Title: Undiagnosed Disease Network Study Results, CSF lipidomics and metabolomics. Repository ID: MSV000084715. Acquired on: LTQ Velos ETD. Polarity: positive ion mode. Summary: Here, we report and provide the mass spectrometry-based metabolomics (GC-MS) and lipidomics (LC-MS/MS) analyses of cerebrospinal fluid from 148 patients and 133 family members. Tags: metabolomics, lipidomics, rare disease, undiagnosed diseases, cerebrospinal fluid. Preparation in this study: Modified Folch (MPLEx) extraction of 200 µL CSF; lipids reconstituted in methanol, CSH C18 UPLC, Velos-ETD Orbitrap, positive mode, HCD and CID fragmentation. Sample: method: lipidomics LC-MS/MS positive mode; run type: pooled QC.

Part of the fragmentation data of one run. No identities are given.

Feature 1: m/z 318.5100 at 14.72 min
95.1203: 74
97.1317: 21
99.1223: 20
101.1135: 23
109.1413: 24
115.1459: 22
157.1382: 51
169.1858: 14
207.2528: 15
232.9160: 25
256.9614: 17
259.1960: 14
260.1352: 12
273.1621: 17
283.3406: 13
297.3205: 17
300.3262: 45
301.1370: 100

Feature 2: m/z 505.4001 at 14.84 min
123.1435: 13
303.1112: 11
386.7369: 14
407.2173: 24
419.8293: 22
423.0705: 13
442.2126: 12
445.3653: 40
446.2816: 13
447.1769: 28
461.2589: 18
469.4242: 24
470.3822: 14
487.3494: 100
488.3317: 85
496.7993: 99
497.4893: 26
499.4374: 19

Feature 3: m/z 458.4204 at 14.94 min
156.1250: 6
174.1701: 40
325.3102: 100
326.3663: 2
398.2291: 1
423.3156: 1
440.4081: 9
441.2835: 8

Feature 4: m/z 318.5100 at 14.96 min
97.0956: 13
99.1198: 18
101.1344: 8
125.1172: 10
149.1957: 7
157.0890: 32
191.1775: 16
233.1886: 10
234.2821: 7
243.1193: 15
258.1047: 11
259.2010: 7
261.1822: 13
271.2579: 7
274.0134: 8
283.1745: 9
300.2527: 27
301.1555: 100

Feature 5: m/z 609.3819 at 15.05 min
289.2284: 13
363.2637: 36
419.2606: 71
469.1868: 25
475.3072: 100
477.2881: 12
509.2277: 19
523.8887: 12
524.8177: 13
535.2121: 22
548.3248: 21
549.1451: 48
549.9791: 12
551.2681: 37
553.2797: 25
577.5734: 9
591.2525: 79
592.3915: 34

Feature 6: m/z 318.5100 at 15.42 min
95.1061: 41
99.1274: 12
109.1455: 9
115.0723: 10
125.0889: 7
133.1711: 7
143.1201: 12
157.0938: 31
159.1410: 19
165.2029: 8
243.1338: 9
246.2226: 11
259.0674: 18
260.9411: 6
282.2033: 7
282.9923: 12
300.1718: 32
301.2365: 100

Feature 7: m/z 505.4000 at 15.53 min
141.0624: 36
169.1190: 37
329.1838: 72
335.1241: 30
349.3668: 46
386.1833: 75
415.4348: 32
421.0642: 66
422.1954: 37
441.7707: 50
445.3996: 57
459.2650: 39
461.1396: 45
461.9852: 63
467.0001: 83
469.9563: 69
487.2711: 100
488.4152: 95

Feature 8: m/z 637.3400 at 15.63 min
255.1386: 1
281.1350: 3
297.1173: 4
311.1162: 5
315.1376: 1
319.0497: 2
337.1806: 4
353.1667: 8
367.2072: 11
375.1173: 43
385.1975: 5
417.1641: 4
431.1715: 100
431.8105: 3
449.1329: 2
525.2369: 1
581.2382: 15
605.3250: 2

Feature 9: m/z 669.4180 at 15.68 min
222.9093: 5
299.2112: 7
423.3084: 8
451.3153: 5
538.5411: 5
539.5272: 6
547.4710: 7
583.2143: 7
584.3268: 11
587.3891: 9
606.3754: 6
609.3073: 36
611.4299: 100
613.4385: 20
625.3671: 6
627.2975: 5
651.3870: 30
652.5128: 6

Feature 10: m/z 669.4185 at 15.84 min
357.1903: 18
367.2506: 15
437.3344: 13
449.8938: 13
539.3023: 20
581.3828: 19
584.1537: 13
587.3002: 13
606.1324: 14
609.2504: 58
610.0473: 13
611.4146: 100
613.3679: 26
623.5135: 22
625.5473: 25
633.4279: 20
651.4549: 56
652.5518: 17

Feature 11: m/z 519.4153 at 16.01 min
209.1372: 15
329.1459: 9
389.2051: 8
403.2737: 12
415.3737: 14
435.0653: 16
443.3615: 10
445.1795: 11
459.1362: 47
460.3546: 14
461.1826: 62
475.4367: 8
476.0815: 12
477.0754: 10
483.2642: 12
484.0786: 9
501.4460: 100
502.5775: 67

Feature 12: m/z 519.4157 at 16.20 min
313.3438: 7
409.1535: 6
429.1959: 6
431.2992: 8
434.0209: 7
434.9791: 9
445.2319: 11
459.2153: 27
460.2972: 12
461.4194: 30
462.4298: 11
475.3256: 15
477.4252: 8
483.2529: 14
487.3098: 7
500.7229: 15
501.5137: 100
502.4043: 23

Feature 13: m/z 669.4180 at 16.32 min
121.1108: 2
164.9986: 3
363.1568: 2
364.1201: 3
367.3177: 6
425.6685: 2
533.1614: 2
539.2653: 5
552.5227: 6
555.3547: 3
571.6549: 3
583.4879: 4
593.1223: 3
595.5046: 3
609.4185: 5
611.3279: 100
612.0234: 6
651.4454: 6

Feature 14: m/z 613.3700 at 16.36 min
443.1817: 1
444.1818: 7
445.1837: 10
499.2400: 6
500.2436: 48
501.2471: 100
556.3082: 5
557.3093: 28
613.3698: 2

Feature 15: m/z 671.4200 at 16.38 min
431.2047: 3
501.2887: 3
541.3608: 6
553.3939: 3
556.1754: 2
585.8013: 3
589.4512: 2
608.2886: 2
611.4685: 21
612.3934: 100
613.4129: 13
615.2088: 6
630.5938: 2
635.3648: 3
639.4354: 2
652.7561: 4
653.5646: 7
654.5491: 2

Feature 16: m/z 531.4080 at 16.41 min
97.1244: 2
111.1352: 9
123.0042: 2
125.1366: 3
167.1984: 4
185.2039: 4
255.2008: 1
273.2096: 42
291.1772: 30
345.2386: 100
363.2248: 1
512.5157: 3
513.4208: 47

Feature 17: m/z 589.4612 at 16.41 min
349.2910: 1
385.2003: 1
389.3818: 1
469.3424: 2
529.3816: 2
531.3523: 100
532.0782: 3
543.4636: 1
562.0815: 2
571.4976: 5

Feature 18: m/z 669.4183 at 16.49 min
351.2186: 10
369.1266: 20
381.1777: 10
397.3570: 17
414.2787: 7
421.3040: 7
428.9598: 11
437.1973: 9
545.4608: 7
571.5249: 9
584.2102: 10
597.3920: 7
609.3104: 25
611.2726: 100
629.9567: 10
651.4763: 27
652.3977: 11
661.0610: 23

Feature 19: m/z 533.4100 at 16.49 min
111.0911: 15
112.1526: 3
125.0240: 4
167.2180: 4
168.1762: 2
185.2188: 5
273.1517: 18
274.1902: 26
275.1734: 38
291.1590: 11
292.1900: 16
293.1562: 26
345.2094: 32
346.2580: 61
347.2016: 100
513.3502: 3
514.4200: 22
515.3893: 87

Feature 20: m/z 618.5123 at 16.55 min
255.2738: 3
403.3958: 3
489.3313: 3
491.1320: 3
531.4149: 100
533.1639: 2
552.5987: 2
558.3316: 13
559.2179: 8
560.2776: 8
561.2701: 3
574.8939: 6
575.9107: 3
582.4379: 3
583.4559: 8
588.4689: 3
600.2707: 13
601.1581: 15

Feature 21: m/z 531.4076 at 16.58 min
97.1157: 2
111.0926: 9
122.9976: 2
167.1619: 5
169.1572: 1
185.2103: 4
255.1930: 1
273.1674: 44
291.1615: 30
345.2050: 100
363.2865: 2
512.2413: 2
513.4030: 52

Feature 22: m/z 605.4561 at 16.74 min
269.2474: 6
305.1701: 6
322.2401: 13
377.3271: 6
438.0818: 7
475.2199: 8
487.5038: 6
520.3045: 7
545.3417: 30
546.2197: 14
547.2636: 21
569.3917: 8
570.2868: 8
573.5303: 13
586.7139: 18
587.6216: 33
588.5010: 11
605.4503: 100

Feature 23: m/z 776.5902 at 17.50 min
250.2373: 14
262.2531: 37
448.2668: 100
492.3834: 48
591.3806: 14
593.4120: 10
596.4767: 84
614.6429: 30
691.5397: 18
694.4504: 10
716.8660: 26
717.5314: 29
718.5086: 16
740.5526: 45
741.5533: 22
758.7280: 36
759.6043: 60
767.6475: 11

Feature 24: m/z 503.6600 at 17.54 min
502.6555: 17
503.3347: 1
503.5001: 1
503.5313: 1
503.6610: 100
503.8073: 1
503.8422: 1

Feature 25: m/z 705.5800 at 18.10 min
125.0001: 2
184.0734: 100
185.0771: 26
186.0777: 11

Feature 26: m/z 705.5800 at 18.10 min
184.0784: 100
185.0477: 25
186.0971: 11
686.6161: 4
687.6800: 12

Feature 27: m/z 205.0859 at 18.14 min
159.1173: 18
205.0865: 100

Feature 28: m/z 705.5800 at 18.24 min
124.9998: 2
184.0734: 100
185.0771: 28
186.0778: 12

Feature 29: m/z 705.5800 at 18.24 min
184.0425: 100
185.0442: 28
186.0246: 9
686.6201: 6
687.5978: 12

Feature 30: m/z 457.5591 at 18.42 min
121.0047: 100
122.0757: 2
397.2994: 1
439.4124: 2

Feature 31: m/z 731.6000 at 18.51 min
124.9996: 3
184.0734: 100
185.0770: 25
186.0777: 9
237.0795: 16
238.0797: 7

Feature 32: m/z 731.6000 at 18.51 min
184.0482: 100
185.0690: 18
186.0592: 5
237.0360: 5
238.1109: 1
681.1716: 4
682.1604: 50
712.6316: 3
713.5906: 9
731.6064: 1

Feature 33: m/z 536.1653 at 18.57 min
147.0659: 15
149.0451: 43
167.0557: 4
207.0327: 1
221.0847: 14
223.0641: 8
225.0431: 3
239.0955: 3
281.0516: 100
297.0837: 1
299.0620: 55
326.9662: 13
341.0184: 15
344.9768: 14
355.0700: 2
359.0294: 8
415.0372: 45
503.1077: 3

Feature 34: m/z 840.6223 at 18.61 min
478.3741: 9
526.3906: 27
584.3638: 3
655.6105: 57
656.5327: 3
657.5447: 6
755.5923: 100
757.0158: 3
758.5506: 3
780.5909: 24
781.5411: 23
782.6771: 54
793.7741: 5
804.6638: 25
805.6133: 16
808.6007: 3
822.6439: 4
823.5601: 3

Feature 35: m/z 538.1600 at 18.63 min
147.0657: 27
149.0450: 71
151.0419: 21
221.0847: 16
223.0658: 12
281.0515: 99
282.0517: 42
283.0487: 100
299.0617: 56
300.0624: 23
301.0596: 67
328.9635: 21
343.0156: 24
346.9752: 22
361.0269: 12
415.0359: 14
416.0375: 14
417.0351: 86

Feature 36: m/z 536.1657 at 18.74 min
147.0658: 16
149.0450: 44
167.0555: 4
207.0312: 1
221.0847: 13
223.0641: 8
225.0434: 3
239.0951: 3
281.0515: 100
299.0619: 57
326.9654: 13
341.0182: 17
344.9765: 12
355.0683: 3
359.0291: 9
415.0370: 46
503.1076: 3

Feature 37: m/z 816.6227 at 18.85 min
478.3947: 12
502.3403: 32
503.3521: 4
632.9099: 6
633.5483: 7
674.8535: 4
675.6584: 5
688.2772: 7
721.4574: 4
756.6292: 5
757.6102: 10
758.6141: 100
780.5557: 45
781.6533: 21
782.6260: 6
797.6797: 13
798.5449: 12
799.6721: 13

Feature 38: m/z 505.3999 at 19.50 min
253.0857: 5
320.8234: 5
393.3464: 5
407.3502: 5
421.1368: 7
424.9263: 8
431.4177: 8
445.4699: 12
447.2551: 30
469.8859: 7
473.5535: 5
475.3658: 6
486.8703: 9
487.5476: 35
488.4250: 16
496.9016: 18
497.5631: 11
505.4045: 100

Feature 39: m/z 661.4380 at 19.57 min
437.1884: 3
493.2508: 35
549.3138: 98
605.3765: 100
661.4386: 39

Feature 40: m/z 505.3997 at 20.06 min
183.1688: 7
299.3053: 7
313.2902: 12
379.4269: 7
391.2077: 8
407.2337: 12
417.2094: 9
421.0734: 8
435.2137: 8
445.2230: 12
446.2742: 8
447.3292: 36
449.2335: 17
461.2896: 8
487.4090: 100
488.4406: 50
496.7825: 77
497.4676: 34

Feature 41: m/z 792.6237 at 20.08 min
104.1069: 12
124.9996: 2
184.0735: 69
250.2534: 12
262.2533: 100
264.2690: 3
280.2640: 10
290.2160: 1
368.3889: 4
478.3295: 11
479.3329: 2
554.3433: 1
602.8824: 1
612.6033: 2
614.6248: 4
630.6210: 2
763.7698: 1
774.5800: 3

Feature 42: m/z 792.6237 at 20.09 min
184.0312: 10
262.2377: 39
280.3494: 1
478.3216: 18
479.5062: 1
600.7573: 3
612.6512: 100
614.7182: 11
630.6738: 36
651.5264: 11
663.9420: 7
664.6271: 2
733.5989: 7
734.6287: 25
756.6373: 5
757.6984: 4
762.9132: 2
774.6547: 34

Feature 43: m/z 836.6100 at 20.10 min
184.0327: 100
185.0025: 19
186.0403: 5
478.3122: 5
479.3388: 4
525.3548: 1
551.2244: 1
579.2218: 4
580.2512: 6

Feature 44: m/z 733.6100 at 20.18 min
125.0000: 1
184.0736: 100
185.0772: 26
186.0779: 10

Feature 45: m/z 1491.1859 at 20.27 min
713.6069: 2
731.6416: 47
732.2775: 1
745.6917: 4
760.6446: 72
774.6506: 9
863.7186: 2
884.6713: 1
914.8053: 1
943.6920: 100

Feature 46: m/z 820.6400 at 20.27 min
184.0130: 37
198.1505: 3
478.2840: 1
504.3873: 4
505.3162: 2
534.4828: 2
637.5566: 3
651.5646: 3
704.8306: 1
723.5452: 2
749.1996: 2
761.5555: 15
762.5980: 43
782.6061: 100
783.5540: 29
784.3872: 2
802.4534: 1
803.5938: 5

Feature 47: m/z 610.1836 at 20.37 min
147.0659: 8
149.0451: 22
167.0557: 2
221.0847: 44
225.0431: 3
239.0955: 12
266.9994: 21
281.0517: 28
285.0103: 35
299.0621: 16
326.9664: 5
339.0388: 2
341.0179: 2
344.9767: 6
355.0704: 100
400.9853: 23
415.0374: 10
418.9963: 6

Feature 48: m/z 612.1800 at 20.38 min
149.0450: 18
221.0846: 35
222.0851: 10
223.0810: 15
239.0951: 8
266.9990: 11
268.9960: 7
281.0518: 18
283.0490: 13
285.0100: 17
287.0073: 14
299.0617: 10
301.0596: 8
355.0703: 60
356.0710: 37
357.0681: 100
402.9831: 20
417.0350: 11

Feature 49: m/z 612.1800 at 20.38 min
221.0766: 4
222.1551: 1
223.1137: 2
269.0472: 1
281.1058: 4
282.1378: 2
283.0837: 4
355.0776: 57
356.1023: 39
357.0634: 100
357.8134: 1
371.1077: 3
372.1897: 3
373.0954: 6
417.0772: 2
491.1475: 1
579.1559: 8
595.1131: 6

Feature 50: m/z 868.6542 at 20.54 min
104.1067: 13
146.9820: 100
184.0723: 20
300.2274: 12
369.2271: 11
504.3434: 55
506.3608: 38
526.3284: 88
600.5034: 33
603.5356: 29
604.5295: 12
625.5160: 61
627.5273: 19
650.5220: 17
724.5031: 34
749.5082: 52
783.5553: 26
808.5735: 22

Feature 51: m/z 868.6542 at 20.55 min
504.4833: 10
506.4480: 9
526.4243: 21
580.4208: 5
584.2789: 5
586.4203: 5
685.6236: 4
783.5553: 57
784.4246: 6
807.7565: 4
808.7419: 81
809.6783: 29
810.6810: 100
816.7185: 4
818.8022: 4
832.8073: 20
833.8326: 11
849.9803: 4

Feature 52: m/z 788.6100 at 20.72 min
125.0000: 4
184.0736: 100
185.0771: 24
186.0779: 10

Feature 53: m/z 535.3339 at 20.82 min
235.0455: 1
273.0807: 2
291.1078: 2
329.1639: 11
385.2359: 3
441.3188: 12
479.2915: 8
517.4044: 1
535.3309: 100

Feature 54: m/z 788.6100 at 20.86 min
184.0543: 100
185.0449: 28
186.0421: 10
712.6113: 2
729.8083: 1
730.7219: 2

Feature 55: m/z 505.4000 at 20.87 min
170.0594: 3
193.0025: 3
267.2346: 4
329.2856: 4
377.0655: 3
393.3879: 3
445.3942: 7
446.3390: 8
447.2972: 12
449.3785: 9
483.3217: 3
485.3434: 5
487.4169: 31
488.3775: 10
496.9739: 14
497.5805: 7
499.7610: 5
505.3993: 100

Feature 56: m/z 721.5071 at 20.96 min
186.2415: 60
311.1628: 44
387.3360: 32
464.3693: 36
477.5218: 23
549.6260: 47
560.0120: 30
590.1055: 52
591.6163: 24
596.5198: 26
597.6993: 26
602.5756: 24
659.4159: 24
661.3197: 91
661.9545: 24
663.4407: 45
683.1627: 32
703.5888: 100

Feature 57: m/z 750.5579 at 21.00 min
124.9998: 3
184.0735: 100
185.0771: 18
186.0779: 4
198.2541: 1
271.2207: 1
327.0559: 1
366.2595: 1
414.1898: 1
495.2663: 2
551.3202: 2
663.4397: 1

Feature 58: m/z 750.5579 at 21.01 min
184.0414: 100
185.0774: 23
186.1230: 6
450.2281: 3
483.5886: 2
496.5613: 3
522.3094: 2
595.0214: 2
607.4540: 2
609.7463: 2
625.6132: 13
626.6217: 9
663.4943: 18
664.6460: 2
665.5494: 3
691.5383: 2
715.5251: 3
732.5286: 4

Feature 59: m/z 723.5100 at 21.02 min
441.3295: 1
461.4916: 1
593.4109: 1
599.6580: 18
607.4610: 3
608.5992: 5
621.7919: 1
641.3716: 2
662.8732: 5
663.5770: 66
664.4963: 100
665.4088: 2
687.5908: 3
688.8789: 1
691.9520: 1
704.9511: 8
705.6977: 17
706.6494: 15

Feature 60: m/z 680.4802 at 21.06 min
279.1660: 29
377.2252: 12
414.3977: 11
423.1548: 11
530.6846: 18
535.6468: 83
548.6121: 19
552.6027: 17
557.5590: 100
607.3980: 12
620.3753: 30
621.4090: 19
623.4058: 20
624.5000: 50
662.0887: 17
662.7671: 76
663.5536: 78
670.4659: 31

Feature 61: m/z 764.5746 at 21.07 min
102.1276: 100
184.0732: 15
185.0776: 2
228.0880: 1
229.8378: 1
258.1610: 1
263.2574: 2
352.1035: 1
383.1277: 1
387.2881: 1
496.2431: 1
500.3931: 1
599.4207: 1
667.3879: 1
746.4162: 2

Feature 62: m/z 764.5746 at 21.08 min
184.0703: 61
185.0609: 20
262.3307: 25
378.3677: 35
404.2919: 20
500.4667: 16
583.7428: 34
584.7119: 47
601.7664: 23
663.5196: 34
680.0870: 19
704.5514: 19
734.6973: 22
745.9506: 33
746.6534: 100
747.6215: 46
748.5956: 35
755.6145: 20

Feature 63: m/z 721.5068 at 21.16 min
184.0686: 100
185.0696: 11
198.9393: 3
433.8181: 2
445.2218: 1
479.2763: 2
480.5151: 3
481.3708: 2
482.3573: 3
521.3116: 2
571.8860: 2
621.6145: 1
661.2720: 1
662.3175: 1
677.8305: 2
683.2057: 4
703.5632: 2
704.5950: 5

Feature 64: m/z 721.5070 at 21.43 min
184.0310: 100
185.0687: 7
325.2547: 1
337.0858: 1
482.3917: 1
591.3416: 2
625.0672: 1
636.2479: 1
645.0372: 1
647.5432: 2
661.5360: 4
663.2826: 2
685.3321: 1
689.5168: 1
703.0740: 2
703.7195: 6
704.4971: 3
712.6647: 1

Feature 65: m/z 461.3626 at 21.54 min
83.1166: 6
99.1106: 41
113.1311: 7
141.1105: 83
149.0340: 11
155.0966: 62
167.0822: 3
287.8336: 3
289.1226: 100
303.2139: 71
307.1451: 36
321.2179: 29
401.1983: 5
403.1323: 3
442.7706: 2
443.4391: 8
444.3388: 3
452.9542: 2

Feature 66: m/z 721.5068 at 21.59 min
107.0477: 4
107.0558: 4
182.9708: 3
184.0732: 100
185.0771: 8
216.0441: 4
235.8335: 4
293.2837: 4
391.8364: 5
535.7997: 3
577.3160: 4
581.2289: 4
594.6149: 4
598.9985: 4
601.1691: 5
683.1286: 3

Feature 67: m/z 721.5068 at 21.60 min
184.0512: 100
185.1030: 15
403.1185: 15
449.4139: 16
463.4493: 12
591.2581: 18
636.5643: 31
647.1334: 16
660.6985: 19
661.4752: 51
662.6569: 21
663.4691: 76
665.4410: 17
677.3693: 14
685.4019: 32
702.6533: 28
703.4023: 71
704.4559: 43

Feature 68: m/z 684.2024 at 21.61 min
147.0658: 10
149.0450: 24
207.0324: 10
221.0847: 45
223.0639: 6
225.0432: 23
239.0954: 11
266.9994: 9
281.0516: 18
285.0101: 16
299.0621: 11
341.0183: 100
355.0703: 61
359.0290: 61
400.9851: 15
418.9951: 4
429.0894: 36
475.0042: 6

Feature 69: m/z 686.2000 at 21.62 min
149.0449: 50
221.0846: 67
223.0794: 21
225.0432: 37
281.0515: 22
341.0182: 100
342.0186: 60
343.0159: 96
355.0701: 54
356.0714: 30
357.0679: 60
359.0291: 54
360.0296: 30
361.0267: 66
402.9825: 22
429.0889: 24
430.0890: 20
431.0879: 44

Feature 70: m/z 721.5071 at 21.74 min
134.9252: 7
136.8746: 8
176.8333: 8
184.0735: 100
472.1408: 8
489.7397: 9
563.4384: 7
613.3200: 8
624.6998: 6

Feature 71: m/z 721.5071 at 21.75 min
184.0721: 44
531.3281: 18
545.4404: 14
597.5721: 20
619.4957: 17
636.6069: 22
647.3211: 24
660.7659: 23
661.6793: 42
662.6261: 17
663.5859: 66
674.8136: 14
685.7043: 31
689.5280: 16
691.7222: 15
702.5904: 31
703.6939: 100
704.6418: 16

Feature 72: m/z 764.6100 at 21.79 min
184.0363: 100
185.0220: 26
186.0193: 9
746.5491: 1

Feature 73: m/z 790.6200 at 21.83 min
184.0242: 100
185.0123: 26
185.9924: 10
747.4811: 2

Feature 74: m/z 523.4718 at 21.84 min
109.0829: 16
111.0658: 9
123.0770: 26
137.0984: 22
151.1755: 9
183.2131: 6
193.1527: 7
211.1851: 100
221.2382: 10
239.2126: 93
267.2267: 5
